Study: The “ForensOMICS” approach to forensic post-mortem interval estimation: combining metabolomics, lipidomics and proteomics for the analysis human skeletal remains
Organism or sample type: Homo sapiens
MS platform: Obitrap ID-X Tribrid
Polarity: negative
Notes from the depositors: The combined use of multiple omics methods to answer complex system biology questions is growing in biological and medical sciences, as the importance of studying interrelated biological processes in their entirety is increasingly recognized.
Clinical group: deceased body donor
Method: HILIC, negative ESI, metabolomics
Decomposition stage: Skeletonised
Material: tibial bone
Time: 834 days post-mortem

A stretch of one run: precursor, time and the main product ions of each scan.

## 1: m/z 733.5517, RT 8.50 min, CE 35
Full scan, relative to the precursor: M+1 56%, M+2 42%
- ++++ [>50%]: 627.518, 687.433, 687.579
- +++ [15-50%]: 555.335, 597.386, 463.288, 605.362, 689.422, 399.026, 428.459

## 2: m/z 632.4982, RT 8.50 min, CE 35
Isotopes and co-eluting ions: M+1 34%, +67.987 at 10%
- ++++ [>50%]: 632.499
- +++ [15-50%]: 586.494, 620.282, 323.136, 197.988, 172.988, 311.889, 298.747, 84.947

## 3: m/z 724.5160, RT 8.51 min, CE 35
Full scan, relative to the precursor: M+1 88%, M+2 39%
- ++++ [>50%]: 158.976, 115.921, 100.934
- +++ [15-50%]: 122.904, 470.511, 142.076, 103.117, 397.036

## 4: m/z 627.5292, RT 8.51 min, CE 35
- ++++ [>50%]: 122.831, 91.125, 208.092, 306.223

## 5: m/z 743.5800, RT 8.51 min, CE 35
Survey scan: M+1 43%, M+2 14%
- ++++ [>50%]: 649.716, 197.846, 717.439, 593.049, 395.396, 332.978, 183.827, 206.097, 190.229, 158.150

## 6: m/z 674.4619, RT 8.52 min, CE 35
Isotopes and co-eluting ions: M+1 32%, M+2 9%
- ++++ [>50%]: 558.409
- +++ [15-50%]: 674.462
- ++ [4-15%]: 261.131, 543.383, 257.153, 122.889, 154.810, 481.442, 342.384, 207.255

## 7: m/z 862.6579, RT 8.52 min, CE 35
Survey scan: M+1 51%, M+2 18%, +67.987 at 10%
- ++++ [>50%]: 816.652
- +++ [15-50%]: 424.377
- ++ [4-15%]: 802.645, 300.262, 483.763, 473.080, 479.844, 288.143, 422.220, 671.917

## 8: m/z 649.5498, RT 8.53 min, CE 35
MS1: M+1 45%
- ++++ [>50%]: 84.009, 564.532, 357.325, 345.146
- +++ [15-50%]: 545.580, 327.129

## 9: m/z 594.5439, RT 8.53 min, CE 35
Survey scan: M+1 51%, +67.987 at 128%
- ++++ [>50%]: 504.979, 264.703, 87.069, 300.024, 143.087, 339.257, 150.094, 124.977

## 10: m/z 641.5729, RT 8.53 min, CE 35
- ++++ [>50%]: 595.369, 463.272, 505.319
- ++ [4-15%]: 517.671, 278.738, 543.485, 413.101, 506.535, 358.091, 398.956

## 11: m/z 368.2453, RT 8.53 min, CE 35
- ++++ [>50%]: 324.092, 224.076
- +++ [15-50%]: 296.095, 109.983, 356.333, 183.050, 268.067, 190.203, 264.150, 118.156

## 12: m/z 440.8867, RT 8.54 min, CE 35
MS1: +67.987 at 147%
- ++++ [>50%]: 304.912, 174.955
- +++ [15-50%]: 146.960
- ++ [4-15%]: 276.919, 129.921, 374.866, 269.160, 222.111, 136.122, 295.328

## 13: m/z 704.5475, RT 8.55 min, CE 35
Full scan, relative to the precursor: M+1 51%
- ++++ [>50%]: 139.007
- ++ [4-15%]: 96.960, 371.735, 690.614, 454.369, 564.409, 153.078, 141.836, 86.067

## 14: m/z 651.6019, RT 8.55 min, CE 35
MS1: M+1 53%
- ++++ [>50%]: 174.955
- +++ [15-50%]: 605.597, 440.913, 454.069, 547.189, 82.049

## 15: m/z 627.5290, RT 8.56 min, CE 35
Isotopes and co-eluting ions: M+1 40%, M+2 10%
- ++++ [>50%]: 369.392, 123.024, 216.160, 306.237

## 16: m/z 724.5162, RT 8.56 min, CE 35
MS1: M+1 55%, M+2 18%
- ++++ [>50%]: 100.934, 158.976, 115.921
- + [<4%]: 116.928

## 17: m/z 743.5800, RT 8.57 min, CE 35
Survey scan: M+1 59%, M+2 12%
- ++++ [>50%]: 697.379
- +++ [15-50%]: 708.090, 494.711, 178.955, 201.031, 195.229, 101.885, 159.812

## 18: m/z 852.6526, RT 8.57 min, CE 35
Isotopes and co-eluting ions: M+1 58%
- ++++ [>50%]: 806.649
- +++ [15-50%]: 674.358, 826.143, 582.651
- ++ [4-15%]: 147.093

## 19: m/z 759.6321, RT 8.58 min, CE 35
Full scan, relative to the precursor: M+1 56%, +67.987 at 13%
- ++++ [>50%]: 713.626
- +++ [15-50%]: 112.985, 384.909
- ++ [4-15%]: 202.835, 167.114, 108.962, 109.100, 103.053, 87.109

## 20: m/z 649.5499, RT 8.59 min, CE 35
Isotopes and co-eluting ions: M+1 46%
- ++++ [>50%]: 84.009, 564.535
- +++ [15-50%]: 308.296, 630.960, 288.056, 116.016, 200.237, 480.296, 373.268, 124.947

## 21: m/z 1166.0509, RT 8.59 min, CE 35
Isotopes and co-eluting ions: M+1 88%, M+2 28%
- ++++ [>50%]: 505.465, 385.892, 383.955, 407.709, 146.820, 143.988, 122.992, 158.879

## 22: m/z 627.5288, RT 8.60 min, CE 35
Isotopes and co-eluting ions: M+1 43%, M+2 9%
- ++++ [>50%]: 151.888, 621.343, 274.906

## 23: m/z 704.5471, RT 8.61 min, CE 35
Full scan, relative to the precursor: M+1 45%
- ++++ [>50%]: 139.007
- +++ [15-50%]: 112.985, 489.471, 543.463
- ++ [4-15%]: 606.176, 442.989, 148.051, 318.019, 621.017, 403.007

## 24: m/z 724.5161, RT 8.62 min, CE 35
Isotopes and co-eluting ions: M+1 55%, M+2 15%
- ++++ [>50%]: 158.976, 100.934, 115.921
- ++ [4-15%]: 487.544
- + [<4%]: 456.844

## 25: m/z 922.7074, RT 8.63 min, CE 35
- ++++ [>50%]: 123.026, 364.023, 854.316, 449.362, 123.020, 194.858, 132.952, 115.024

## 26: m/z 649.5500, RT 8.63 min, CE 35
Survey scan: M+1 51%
- ++++ [>50%]: 342.896, 314.151, 602.246, 84.009, 598.537, 269.199, 411.174, 152.198, 221.818, 294.843

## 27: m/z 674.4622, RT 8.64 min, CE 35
- ++++ [>50%]: 558.409, 628.573
- +++ [15-50%]: 674.462, 632.929, 632.518, 122.930, 382.246, 391.918, 284.991

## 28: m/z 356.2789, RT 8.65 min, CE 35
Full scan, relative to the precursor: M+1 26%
- ++++ [>50%]: 356.279
- ++ [4-15%]: 203.115, 174.934, 270.991

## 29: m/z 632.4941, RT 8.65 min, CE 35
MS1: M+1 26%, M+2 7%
- ++++ [>50%]: 356.279
- ++ [4-15%]: 632.498

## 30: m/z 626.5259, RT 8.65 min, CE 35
- ++++ [>50%]: 555.796, 392.438, 409.921, 88.872, 395.682, 292.018, 584.072, 489.904, 351.308, 539.109

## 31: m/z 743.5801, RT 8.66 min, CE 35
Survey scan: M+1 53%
- ++++ [>50%]: 697.380
- +++ [15-50%]: 635.096, 602.672, 534.487, 314.324, 373.732, 143.165, 110.895

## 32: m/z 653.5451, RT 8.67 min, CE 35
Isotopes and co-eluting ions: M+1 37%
- ++++ [>50%]: 602.576, 467.470, 172.022, 500.848, 154.887, 134.133, 172.031

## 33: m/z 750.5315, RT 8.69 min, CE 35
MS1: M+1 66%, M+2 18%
- ++++ [>50%]: 100.933, 158.975
- +++ [15-50%]: 115.920, 293.680, 469.788, 390.329, 365.248, 395.879, 230.215, 508.068

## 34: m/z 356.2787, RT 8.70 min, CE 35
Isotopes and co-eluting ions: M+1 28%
- ++++ [>50%]: 356.279
- ++ [4-15%]: 85.988, 122.984
- + [<4%]: 118.841, 122.977, 113.916, 131.149

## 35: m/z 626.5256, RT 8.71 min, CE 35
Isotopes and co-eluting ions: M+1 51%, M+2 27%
- ++++ [>50%]: 122.910, 463.540, 244.048, 293.837, 308.169, 130.067

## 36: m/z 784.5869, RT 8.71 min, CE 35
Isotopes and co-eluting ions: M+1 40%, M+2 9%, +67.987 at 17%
- ++++ [>50%]: 295.262, 784.581
- +++ [15-50%]: 112.985
- ++ [4-15%]: 670.596, 164.818, 132.855, 150.838, 140.896, 131.092, 99.108

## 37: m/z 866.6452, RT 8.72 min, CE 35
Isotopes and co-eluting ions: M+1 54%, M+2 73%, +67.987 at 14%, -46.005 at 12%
- ++++ [>50%]: 820.584, 866.644, 830.670
- +++ [15-50%]: 438.393
- ++ [4-15%]: 688.489, 521.648, 506.751, 222.163, 522.829, 275.052

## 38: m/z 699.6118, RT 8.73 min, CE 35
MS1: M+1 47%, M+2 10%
- ++++ [>50%]: 522.345, 654.442, 143.159, 693.684
- +++ [15-50%]: 352.208, 455.542, 617.270, 546.352, 589.623, 491.153

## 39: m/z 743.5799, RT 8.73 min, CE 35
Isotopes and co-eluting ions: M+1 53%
- ++++ [>50%]: 697.380
- +++ [15-50%]: 697.612, 370.325, 350.256, 698.083, 733.907, 260.068, 588.025, 267.045, 300.366

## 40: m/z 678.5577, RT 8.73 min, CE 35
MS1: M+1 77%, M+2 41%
- ++++ [>50%]: 300.202, 437.486, 345.703, 632.561, 540.550, 295.364

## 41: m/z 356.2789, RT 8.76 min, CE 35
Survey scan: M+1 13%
- ++++ [>50%]: 356.279
- +++ [15-50%]: 122.924, 83.903, 247.200, 67.902, 175.941, 117.995, 64.013, 158.943, 147.178

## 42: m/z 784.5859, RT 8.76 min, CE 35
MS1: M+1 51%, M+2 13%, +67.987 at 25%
- ++++ [>50%]: 295.262, 784.582
- +++ [15-50%]: 112.985
- ++ [4-15%]: 670.597, 541.494, 464.304, 699.748, 246.232, 222.214, 341.753

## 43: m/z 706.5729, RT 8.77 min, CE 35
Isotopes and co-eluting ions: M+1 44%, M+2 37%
- ++++ [>50%]: 670.601, 662.612
- +++ [15-50%]: 672.607, 374.292
- ++ [4-15%]: 118.051, 390.373, 164.927, 256.144, 255.233, 231.930

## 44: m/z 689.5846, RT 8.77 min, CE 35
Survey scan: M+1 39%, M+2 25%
- ++++ [>50%]: 643.582, 643.385, 553.336, 463.287
- +++ [15-50%]: 185.138, 405.955, 583.791, 643.521, 233.153, 87.053

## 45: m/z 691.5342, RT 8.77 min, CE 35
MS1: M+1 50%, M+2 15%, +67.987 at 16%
- ++++ [>50%]: 646.531, 628.520
- + [<4%]: 391.230, 285.016, 539.383, 688.717, 365.761, 198.135, 515.341, 86.905

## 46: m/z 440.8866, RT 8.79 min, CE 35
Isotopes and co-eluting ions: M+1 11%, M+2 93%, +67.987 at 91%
- ++++ [>50%]: 304.912, 174.955
- +++ [15-50%]: 146.960
- ++ [4-15%]: 106.089, 82.928, 389.359, 103.994, 248.762, 98.883

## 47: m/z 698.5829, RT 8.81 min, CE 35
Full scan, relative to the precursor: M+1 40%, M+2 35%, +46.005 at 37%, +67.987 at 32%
- ++++ [>50%]: 698.586
- +++ [15-50%]: 196.229, 469.381, 253.752, 174.956, 161.821

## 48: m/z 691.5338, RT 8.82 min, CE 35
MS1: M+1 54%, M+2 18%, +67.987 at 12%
- ++++ [>50%]: 646.531, 628.520
- ++ [4-15%]: 392.234
- + [<4%]: 136.993, 283.224, 490.171

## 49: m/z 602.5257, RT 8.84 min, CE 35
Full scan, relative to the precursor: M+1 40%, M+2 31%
- ++++ [>50%]: 602.527, 365.930, 408.013, 480.414, 331.968, 323.013
- +++ [15-50%]: 76.020, 344.734, 134.172, 142.172

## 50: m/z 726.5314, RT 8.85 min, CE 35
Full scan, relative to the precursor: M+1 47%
- ++++ [>50%]: 100.934, 112.986, 158.976
- +++ [15-50%]: 115.921, 286.756, 400.431
- ++ [4-15%]: 502.314, 112.853, 93.939

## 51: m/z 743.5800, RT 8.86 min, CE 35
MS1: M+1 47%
- ++++ [>50%]: 697.381, 697.614
- +++ [15-50%]: 565.284, 289.200, 686.302, 539.551, 307.336, 635.385, 221.789

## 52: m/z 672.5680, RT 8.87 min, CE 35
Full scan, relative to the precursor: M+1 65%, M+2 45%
- ++++ [>50%]: 672.571, 353.792, 352.019, 178.842, 525.262, 205.014, 342.286, 394.252

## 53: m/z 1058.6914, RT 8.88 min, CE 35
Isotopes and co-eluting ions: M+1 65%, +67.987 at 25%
- ++++ [>50%]: 944.701
- +++ [15-50%]: 182.964, 375.880, 157.166, 345.191, 177.802, 112.985, 223.020, 228.839, 163.136

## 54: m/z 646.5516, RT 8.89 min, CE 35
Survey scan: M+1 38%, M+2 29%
- ++++ [>50%]: 629.624, 360.361, 646.551, 87.008, 96.881, 287.277, 322.904, 80.096, 369.965, 502.394

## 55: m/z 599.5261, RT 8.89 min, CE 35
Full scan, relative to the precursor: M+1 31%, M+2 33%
- ++++ [>50%]: 290.173, 467.172, 597.471, 221.038

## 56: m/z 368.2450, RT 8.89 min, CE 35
- ++++ [>50%]: 324.091, 224.075, 199.044, 268.065
- +++ [15-50%]: 266.253, 296.098, 114.926, 248.850, 281.695

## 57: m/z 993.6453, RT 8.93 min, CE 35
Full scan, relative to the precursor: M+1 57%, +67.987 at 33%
- ++++ [>50%]: 112.985, 797.653
- +++ [15-50%]: 180.972, 668.119, 931.173, 768.286, 979.691, 402.276, 381.654, 531.700

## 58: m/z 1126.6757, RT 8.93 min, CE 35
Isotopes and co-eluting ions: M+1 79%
- ++++ [>50%]: 416.758, 425.784, 463.872, 971.337, 655.826, 468.159, 521.973, 580.812, 514.487, 235.108

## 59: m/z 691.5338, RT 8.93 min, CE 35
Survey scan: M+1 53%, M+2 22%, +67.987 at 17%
- ++++ [>50%]: 646.531, 628.520
- + [<4%]: 93.006, 187.053, 90.947, 646.579

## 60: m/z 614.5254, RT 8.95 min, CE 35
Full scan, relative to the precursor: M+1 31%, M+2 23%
- ++++ [>50%]: 441.166, 257.185, 207.974, 458.059, 106.930, 324.771, 591.471, 79.889

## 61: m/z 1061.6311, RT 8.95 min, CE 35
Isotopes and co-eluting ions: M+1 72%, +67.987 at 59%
- ++++ [>50%]: 112.985
- +++ [15-50%]: 248.959, 376.804, 1017.365, 265.035, 172.105, 123.093
- ++ [4-15%]: 112.981

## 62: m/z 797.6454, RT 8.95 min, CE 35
- ++++ [>50%]: 619.402, 751.501
- +++ [15-50%]: 797.655, 393.361, 100.933, 746.764, 399.198, 158.975, 600.261, 208.252

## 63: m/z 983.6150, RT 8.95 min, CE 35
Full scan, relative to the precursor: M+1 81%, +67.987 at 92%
- ++++ [>50%]: 797.651, 102.956, 914.281, 166.096, 684.468, 277.238, 621.385, 229.961, 595.594
- +++ [15-50%]: 455.103

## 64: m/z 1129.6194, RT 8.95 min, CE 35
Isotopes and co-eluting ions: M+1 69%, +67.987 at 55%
- ++++ [>50%]: 112.985, 1119.110
- +++ [15-50%]: 668.513, 744.964, 1024.085, 228.763, 135.151, 135.132, 127.988, 143.096

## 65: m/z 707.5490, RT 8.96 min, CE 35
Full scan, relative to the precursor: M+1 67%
- ++++ [>50%]: 707.548
- ++ [4-15%]: 116.050, 564.515
- + [<4%]: 590.493, 353.270, 661.597, 271.087, 121.011, 104.937, 386.069

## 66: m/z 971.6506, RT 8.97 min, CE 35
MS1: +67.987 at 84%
- ++++ [>50%]: 852.497, 886.973, 548.589, 617.586, 130.983, 540.576, 158.978, 379.419, 241.777, 398.275

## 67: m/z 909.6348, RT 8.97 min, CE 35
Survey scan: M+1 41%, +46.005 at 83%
- ++++ [>50%]: 863.764, 96.959
- +++ [15-50%]: 577.258, 443.482, 234.136, 618.711, 337.259, 433.072, 150.156, 161.887

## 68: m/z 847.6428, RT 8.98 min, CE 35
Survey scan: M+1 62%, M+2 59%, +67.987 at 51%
- ++++ [>50%]: 797.650
- ++ [4-15%]: 168.042
- + [<4%]: 669.563, 424.152, 188.828, 375.962

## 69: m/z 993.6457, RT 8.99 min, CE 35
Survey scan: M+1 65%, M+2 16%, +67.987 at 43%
- ++++ [>50%]: 112.985, 797.651
- +++ [15-50%]: 383.208
- ++ [4-15%]: 180.971, 423.448, 370.153, 123.076, 168.042, 202.148, 386.089

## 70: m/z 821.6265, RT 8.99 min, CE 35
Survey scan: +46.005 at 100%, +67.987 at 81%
- ++++ [>50%]: 771.635
- ++ [4-15%]: 168.042, 643.908, 311.365, 361.929, 200.029, 125.055

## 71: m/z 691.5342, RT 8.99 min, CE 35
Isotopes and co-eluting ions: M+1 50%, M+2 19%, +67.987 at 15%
- ++++ [>50%]: 646.530, 628.520
- ++ [4-15%]: 610.509, 628.454
- + [<4%]: 392.232, 596.475, 296.189, 256.823, 433.517, 496.949

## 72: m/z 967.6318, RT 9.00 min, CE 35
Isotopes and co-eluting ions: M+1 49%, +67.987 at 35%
- ++++ [>50%]: 112.985, 771.634, 921.649
- +++ [15-50%]: 284.011, 180.972, 146.984, 123.076, 686.428, 225.170
- ++ [4-15%]: 216.225

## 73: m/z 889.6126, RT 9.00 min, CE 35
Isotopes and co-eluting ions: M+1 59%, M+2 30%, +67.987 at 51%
- ++++ [>50%]: 771.637, 102.956
- +++ [15-50%]: 762.065, 723.544, 445.267, 868.407, 329.952, 187.106, 254.970, 239.905

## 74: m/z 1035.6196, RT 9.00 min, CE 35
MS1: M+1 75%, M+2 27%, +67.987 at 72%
- ++++ [>50%]: 112.985
- +++ [15-50%]: 248.958, 623.360, 339.339, 460.480, 364.060, 164.949, 159.201, 141.123

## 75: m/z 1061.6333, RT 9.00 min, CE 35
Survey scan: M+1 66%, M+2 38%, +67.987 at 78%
- ++++ [>50%]: 112.985
- +++ [15-50%]: 248.959, 949.730, 180.972, 917.928, 573.895, 123.084, 699.519, 251.131, 184.116

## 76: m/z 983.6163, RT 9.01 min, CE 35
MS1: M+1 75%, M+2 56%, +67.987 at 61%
- ++++ [>50%]: 797.649, 102.956
- +++ [15-50%]: 787.717, 774.513, 548.213, 298.795, 358.065, 421.221, 218.866, 123.035

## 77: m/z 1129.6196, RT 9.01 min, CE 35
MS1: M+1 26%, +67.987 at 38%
- ++++ [>50%]: 112.985, 284.058, 990.439, 444.718, 254.122, 259.724, 214.264, 341.787, 314.947, 262.728

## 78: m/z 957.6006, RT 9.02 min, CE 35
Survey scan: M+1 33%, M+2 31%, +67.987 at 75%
- ++++ [>50%]: 911.647, 771.632, 102.956, 405.165
- +++ [15-50%]: 361.427, 545.054, 123.107, 242.946, 227.107

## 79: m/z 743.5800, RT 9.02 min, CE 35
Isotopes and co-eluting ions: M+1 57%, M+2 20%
- ++++ [>50%]: 697.382
- +++ [15-50%]: 388.879, 598.065, 530.740, 415.683, 338.661, 158.972, 156.835, 127.944, 138.899

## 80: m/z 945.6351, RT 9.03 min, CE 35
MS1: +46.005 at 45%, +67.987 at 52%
- ++++ [>50%]: 816.674, 481.701, 284.778, 334.021, 427.173, 234.007, 182.130, 142.150, 142.159, 132.115

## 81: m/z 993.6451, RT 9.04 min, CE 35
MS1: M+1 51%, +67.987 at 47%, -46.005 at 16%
- ++++ [>50%]: 797.652, 112.985
- +++ [15-50%]: 949.716, 409.344, 464.397, 362.663, 129.960

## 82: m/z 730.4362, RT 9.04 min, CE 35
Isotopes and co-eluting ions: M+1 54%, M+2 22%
- ++++ [>50%]: 685.438, 553.341, 685.620, 463.290, 595.388
- +++ [15-50%]: 462.287, 552.338
- ++ [4-15%]: 375.295, 594.387, 374.291

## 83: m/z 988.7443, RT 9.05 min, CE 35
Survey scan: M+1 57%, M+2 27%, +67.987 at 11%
- ++++ [>50%]: 747.524
- +++ [15-50%]: 746.523
- ++ [4-15%]: 943.790, 391.996, 518.274, 303.749, 287.793, 211.912, 158.989, 104.112

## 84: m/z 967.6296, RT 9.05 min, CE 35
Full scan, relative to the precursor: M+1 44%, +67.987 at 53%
- ++++ [>50%]: 112.985, 771.636
- +++ [15-50%]: 180.972, 862.799, 338.763, 306.664
- ++ [4-15%]: 180.930, 314.171, 333.200, 146.091

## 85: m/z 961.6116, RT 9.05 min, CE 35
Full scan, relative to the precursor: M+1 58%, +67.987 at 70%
- ++++ [>50%]: 174.955, 146.960
- ++ [4-15%]: 724.769, 285.157, 585.917, 206.160, 574.883, 200.064, 195.952, 100.110

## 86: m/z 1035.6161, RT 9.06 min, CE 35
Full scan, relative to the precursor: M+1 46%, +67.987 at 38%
- ++++ [>50%]: 112.985
- +++ [15-50%]: 698.746, 362.139, 487.007, 967.685, 469.034, 490.258, 501.354, 326.200, 277.280

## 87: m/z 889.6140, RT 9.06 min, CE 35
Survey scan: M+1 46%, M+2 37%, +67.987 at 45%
- ++++ [>50%]: 102.956, 771.635, 720.366, 744.602, 705.792
- +++ [15-50%]: 131.951, 103.930

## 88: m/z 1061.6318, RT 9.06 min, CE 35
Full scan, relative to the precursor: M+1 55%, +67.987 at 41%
- ++++ [>50%]: 112.985, 799.605, 408.802
- +++ [15-50%]: 171.023, 193.200, 228.022, 226.950, 160.857, 182.128

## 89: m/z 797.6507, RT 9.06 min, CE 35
- ++++ [>50%]: 619.406
- +++ [15-50%]: 751.497, 724.641, 199.918, 462.806, 328.924, 548.429, 328.162, 100.933, 172.089

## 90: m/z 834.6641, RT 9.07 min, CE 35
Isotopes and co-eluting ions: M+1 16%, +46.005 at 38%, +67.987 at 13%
- ++++ [>50%]: 774.645
- +++ [15-50%]: 656.552, 788.444
- ++ [4-15%]: 788.649, 773.638, 168.042, 628.517, 396.245, 468.148, 245.963

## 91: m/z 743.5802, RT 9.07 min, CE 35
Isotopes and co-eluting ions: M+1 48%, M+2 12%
- ++++ [>50%]: 697.382, 140.011
- +++ [15-50%]: 697.617, 710.889, 321.275, 399.733, 162.982, 528.019, 236.145, 229.929

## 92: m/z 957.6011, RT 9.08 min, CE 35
- ++++ [>50%]: 911.644
- +++ [15-50%]: 483.781, 771.633, 485.122, 390.881, 669.343, 226.917, 493.158, 178.062, 393.275

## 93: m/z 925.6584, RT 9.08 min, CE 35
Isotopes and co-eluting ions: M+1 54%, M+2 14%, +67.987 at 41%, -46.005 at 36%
- ++++ [>50%]: 797.651, 112.985
- +++ [15-50%]: 819.582
- ++ [4-15%]: 168.042, 466.499, 220.818, 343.280, 180.863, 132.985, 151.927

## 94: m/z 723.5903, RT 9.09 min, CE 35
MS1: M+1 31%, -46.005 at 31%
- ++++ [>50%]: 685.620
- +++ [15-50%]: 374.290, 687.619, 723.594
- ++ [4-15%]: 279.020, 436.448, 196.002, 199.935, 375.295, 209.971

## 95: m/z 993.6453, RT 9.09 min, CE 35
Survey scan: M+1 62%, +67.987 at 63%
- ++++ [>50%]: 112.985, 797.651
- +++ [15-50%]: 848.623, 483.876, 976.619, 637.449, 789.757, 500.061, 826.604, 613.001

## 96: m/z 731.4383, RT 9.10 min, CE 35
- ++++ [>50%]: 685.620, 685.438
- +++ [15-50%]: 553.340, 595.388, 463.290, 462.287
- ++ [4-15%]: 375.295, 374.292, 552.337, 118.051

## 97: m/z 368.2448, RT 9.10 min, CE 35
- ++++ [>50%]: 224.076, 324.091, 296.096
- +++ [15-50%]: 199.045, 251.998, 268.065, 301.835, 70.081, 209.754, 163.949

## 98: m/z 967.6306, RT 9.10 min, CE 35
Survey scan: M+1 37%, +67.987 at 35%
- ++++ [>50%]: 112.985, 771.643
- +++ [15-50%]: 915.421, 488.239, 404.101, 509.950, 162.105, 123.984

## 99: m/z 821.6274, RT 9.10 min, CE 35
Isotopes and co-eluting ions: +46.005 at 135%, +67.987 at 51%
- ++++ [>50%]: 771.635
- +++ [15-50%]: 168.042
- ++ [4-15%]: 539.875, 541.867, 314.914, 179.906, 122.930, 195.235, 153.962

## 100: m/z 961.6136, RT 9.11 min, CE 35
- ++++ [>50%]: 921.209, 172.214, 373.455, 306.379, 199.772, 173.033, 129.857

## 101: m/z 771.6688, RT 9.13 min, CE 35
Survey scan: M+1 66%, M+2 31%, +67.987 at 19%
- ++++ [>50%]: 707.496, 438.872, 346.919, 396.431, 137.855, 470.912, 195.990
- +++ [15-50%]: 132.115, 94.954, 91.902

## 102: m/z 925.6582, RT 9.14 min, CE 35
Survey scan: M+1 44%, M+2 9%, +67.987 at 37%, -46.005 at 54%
- ++++ [>50%]: 112.985, 797.647
- +++ [15-50%]: 439.732, 362.784, 203.817, 173.011, 218.202, 136.175
- ++ [4-15%]: 129.856, 105.013

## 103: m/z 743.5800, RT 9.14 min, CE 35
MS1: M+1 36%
- ++++ [>50%]: 697.382
- +++ [15-50%]: 733.939, 294.867, 501.523, 551.427, 343.818, 174.844, 310.761, 121.082
- ++ [4-15%]: 90.004

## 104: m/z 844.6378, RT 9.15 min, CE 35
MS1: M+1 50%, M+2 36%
- ++++ [>50%]: 785.653, 591.764, 280.748, 502.476, 148.954, 100.933, 158.974, 449.996
- +++ [15-50%]: 127.047, 134.946

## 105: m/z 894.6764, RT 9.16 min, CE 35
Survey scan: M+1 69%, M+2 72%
- ++++ [>50%]: 894.677, 858.700
- +++ [15-50%]: 466.425, 878.757, 422.863
- ++ [4-15%]: 262.139, 194.834, 204.172, 111.840, 121.157

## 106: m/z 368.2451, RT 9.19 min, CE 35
- ++++ [>50%]: 324.092, 296.097, 224.076
- +++ [15-50%]: 304.805, 100.941

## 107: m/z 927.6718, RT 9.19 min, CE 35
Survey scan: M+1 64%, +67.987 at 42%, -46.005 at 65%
- ++++ [>50%]: 799.663, 424.686, 795.563, 405.908, 574.752, 112.985, 122.945
- +++ [15-50%]: 104.032

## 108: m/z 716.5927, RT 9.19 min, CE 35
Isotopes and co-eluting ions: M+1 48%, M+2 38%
- ++++ [>50%]: 716.599, 680.622
- +++ [15-50%]: 670.625, 679.601, 444.387, 120.946, 107.021

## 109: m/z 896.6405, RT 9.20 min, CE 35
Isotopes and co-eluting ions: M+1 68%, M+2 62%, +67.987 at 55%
- ++++ [>50%]: 112.985, 850.578, 735.336, 250.019, 295.115
- +++ [15-50%]: 209.780, 155.060, 121.971, 94.865

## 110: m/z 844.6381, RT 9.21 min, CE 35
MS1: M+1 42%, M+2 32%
- ++++ [>50%]: 785.650
- ++ [4-15%]: 168.042, 770.221, 238.293, 122.967
- + [<4%]: 163.878, 138.840, 111.943, 100.933, 101.040

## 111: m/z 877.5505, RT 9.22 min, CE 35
- ++++ [>50%]: 699.557, 831.653, 741.603
- ++ [4-15%]: 100.933, 115.920, 627.515, 158.974, 699.626
- + [<4%]: 845.915, 833.505

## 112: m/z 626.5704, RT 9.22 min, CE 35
- ++++ [>50%]: 122.977, 171.077, 440.133, 156.065, 480.099, 158.077, 81.064, 87.906

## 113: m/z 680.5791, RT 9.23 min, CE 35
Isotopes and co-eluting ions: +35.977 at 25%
- ++++ [>50%]: 634.575
- ++ [4-15%]: 368.349, 337.683, 208.065

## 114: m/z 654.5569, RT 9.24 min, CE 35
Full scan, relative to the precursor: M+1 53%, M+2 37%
- ++++ [>50%]: 654.555
- +++ [15-50%]: 411.852, 582.986, 618.162, 86.051, 90.048

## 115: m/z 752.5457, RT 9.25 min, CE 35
- ++++ [>50%]: 158.975, 100.933
- +++ [15-50%]: 706.499, 115.920
- ++ [4-15%]: 446.211, 112.985, 578.655, 467.704, 122.971, 137.880

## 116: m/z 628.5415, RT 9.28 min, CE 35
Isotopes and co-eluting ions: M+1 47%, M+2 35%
- ++++ [>50%]: 628.541
- +++ [15-50%]: 349.758, 123.061, 423.321, 123.068, 138.148, 557.788, 390.974
- ++ [4-15%]: 400.822, 446.192

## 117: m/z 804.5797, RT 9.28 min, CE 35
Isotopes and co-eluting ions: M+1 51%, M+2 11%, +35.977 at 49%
- ++++ [>50%]: 158.974, 100.933
- +++ [15-50%]: 115.920, 211.063
- ++ [4-15%]: 626.505, 735.547, 595.407, 173.786, 224.831, 115.148

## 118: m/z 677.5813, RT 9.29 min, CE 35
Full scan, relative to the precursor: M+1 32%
- ++++ [>50%]: 84.009, 669.355, 501.414, 166.044, 123.017, 592.564
- +++ [15-50%]: 485.807
